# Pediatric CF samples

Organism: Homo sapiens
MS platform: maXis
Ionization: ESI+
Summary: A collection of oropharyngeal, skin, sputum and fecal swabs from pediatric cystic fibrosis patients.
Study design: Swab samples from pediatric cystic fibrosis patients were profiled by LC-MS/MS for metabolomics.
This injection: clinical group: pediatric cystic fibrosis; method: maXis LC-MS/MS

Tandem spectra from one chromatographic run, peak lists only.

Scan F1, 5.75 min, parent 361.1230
105.0296,506
158.9734,448
160.9703,204
163.0725,871
174.0886,276
186.9680,253
196.1003,216
203.0902,296
256.0013,1000
257.9995,574

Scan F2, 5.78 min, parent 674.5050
117.0871,315
133.0813,287
149.0562,206
163.0715,748
175.1311,311
177.1078,282
253.1555,210
337.1008,315
343.1518,208
365.1337,1000

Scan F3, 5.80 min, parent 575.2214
189.1104,42
227.1294,39
261.1073,566
262.1080,87
263.1145,37
337.1035,1000
338.1051,178
339.1050,39
365.1333,406
366.1396,158

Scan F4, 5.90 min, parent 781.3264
184.0722,190
279.1761,128
339.1913,110
340.1926,72
357.2799,246
661.2828,191
662.2889,74
721.2925,217
722.3107,168
781.3238,1000

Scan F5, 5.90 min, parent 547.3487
177.1055,36
227.1232,32
233.0761,152
261.1125,40
307.0930,91
337.1037,1000
338.1058,215
339.1054,42
369.2278,32
545.3234,37

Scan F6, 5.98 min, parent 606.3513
89.0569,217
113.0575,138
133.0822,150
177.1061,118
261.1066,178
295.1510,119
337.0997,266
365.1326,1000
366.1395,390
433.2187,120

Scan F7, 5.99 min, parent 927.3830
151.0723,49
213.1125,65
265.1371,54
425.2285,92
453.2422,54
867.3563,158
868.3569,84
923.0126,166
924.0166,62
927.3864,1000

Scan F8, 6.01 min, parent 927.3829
337.0935,33
366.2106,37
426.2267,44
807.3331,34
867.3583,171
868.3604,48
869.3748,33
923.0082,100
924.0161,51
927.3820,1000

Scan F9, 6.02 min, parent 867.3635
221.1144,102
251.1789,94
308.1660,133
365.1912,115
366.7148,96
411.9130,102
673.8759,87
807.3502,281
808.3765,102
867.3649,1000

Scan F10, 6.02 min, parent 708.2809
133.0802,85
184.0638,78
211.1406,52
337.0949,128
338.1191,52
365.1314,1000
366.1044,49
366.1376,203
367.1451,47
379.1221,55

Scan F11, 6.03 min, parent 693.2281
177.1095,93
335.2253,38
337.1025,1000
337.2274,67
338.1016,216
365.1315,102
366.1052,39
379.1137,193
380.1169,41
381.1227,73

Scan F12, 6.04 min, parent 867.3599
159.1147,67
199.0935,96
335.1872,75
437.1980,67
525.2932,62
551.1392,79
661.5953,70
747.3845,61
807.3502,208
867.3583,1000
